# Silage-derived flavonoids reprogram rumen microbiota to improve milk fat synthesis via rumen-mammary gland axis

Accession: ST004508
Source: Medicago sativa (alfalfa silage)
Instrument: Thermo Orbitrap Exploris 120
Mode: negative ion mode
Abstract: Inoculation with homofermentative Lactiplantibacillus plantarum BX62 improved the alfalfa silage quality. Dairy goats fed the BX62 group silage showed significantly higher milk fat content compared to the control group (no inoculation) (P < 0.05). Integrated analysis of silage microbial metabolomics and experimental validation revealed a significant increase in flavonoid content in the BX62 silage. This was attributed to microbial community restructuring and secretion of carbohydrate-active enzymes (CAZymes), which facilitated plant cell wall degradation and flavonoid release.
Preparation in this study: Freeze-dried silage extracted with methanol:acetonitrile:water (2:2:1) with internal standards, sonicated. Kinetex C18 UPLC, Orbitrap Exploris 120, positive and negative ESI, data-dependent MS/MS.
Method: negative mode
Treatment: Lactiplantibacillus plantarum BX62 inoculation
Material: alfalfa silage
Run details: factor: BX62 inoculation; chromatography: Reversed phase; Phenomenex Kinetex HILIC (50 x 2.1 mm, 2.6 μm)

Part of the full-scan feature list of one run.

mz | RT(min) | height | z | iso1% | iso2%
274.128 | 2.90 | 1.8e6 | - | - | -
231.042 | 2.90 | 1.6e6 | - | - | -
415.160 | 2.90 | 1.4e6 | - | - | -
261.133 | 2.90 | 1.1e6 | - | - | -
435.201 | 2.90 | 1.1e6 | - | - | -
523.216 | 2.90 | 1.1e6 | - | - | -
177.055 | 2.90 | 9.7e5 | - | - | -
350.163 | 2.90 | 5.8e6 | 1 | 21 | -
317.102 | 2.90 | 4.6e6 | 1 | 16 | -
763.279 | 2.90 | 1.8e6 | - | - | -
521.164 | 2.90 | 1.6e6 | 1 | 43 | -
639.152 | 2.90 | 1.5e6 | - | - | -
355.079 | 2.90 | 1.4e6 | - | - | -
363.128 | 2.90 | 1.2e6 | - | - | -
552.128 | 2.90 | 1.1e6 | - | - | -
611.233 | 2.90 | 1.0e6 | - | - | -
325.092 | 2.91 | 6.2e6 | 1 | 17 | -
247.154 | 2.91 | 2.9e6 | - | - | -
411.119 | 2.91 | 2.2e6 | - | - | -
492.197 | 2.91 | 2.0e6 | - | - | -
327.155 | 2.91 | 2.0e6 | - | - | -
413.120 | 2.91 | 1.5e6 | - | - | -
705.239 | 2.91 | 1.5e6 | - | - | -
540.196 | 2.91 | 1.1e6 | - | - | -
621.176 | 2.91 | 9.9e5 | - | - | -
419.206 | 2.91 | 4.9e6 | 1 | 26 | -
417.117 | 2.91 | 2.6e6 | - | - | -
191.034 | 2.91 | 1.6e6 | - | - | -
592.238 | 2.91 | 1.1e6 | - | - | -
361.139 | 2.91 | 1.0e6 | - | - | -
767.290 | 2.91 | 9.7e5 | - | - | -
669.200 | 2.92 | 3.3e6 | 1 | 36 | -
529.154 | 2.92 | 2.7e6 | 1 | 22 | -
554.175 | 2.92 | 2.0e6 | - | - | -
213.112 | 2.92 | 1.9e6 | - | - | -
359.123 | 2.92 | 1.7e6 | - | - | -
723.226 | 2.92 | 1.5e6 | 1 | 47 | -
302.123 | 2.92 | 1.3e6 | - | - | -
477.269 | 2.92 | 1.2e6 | - | - | -
695.254 | 2.93 | 8.2e6 | 1 | 39 | 8
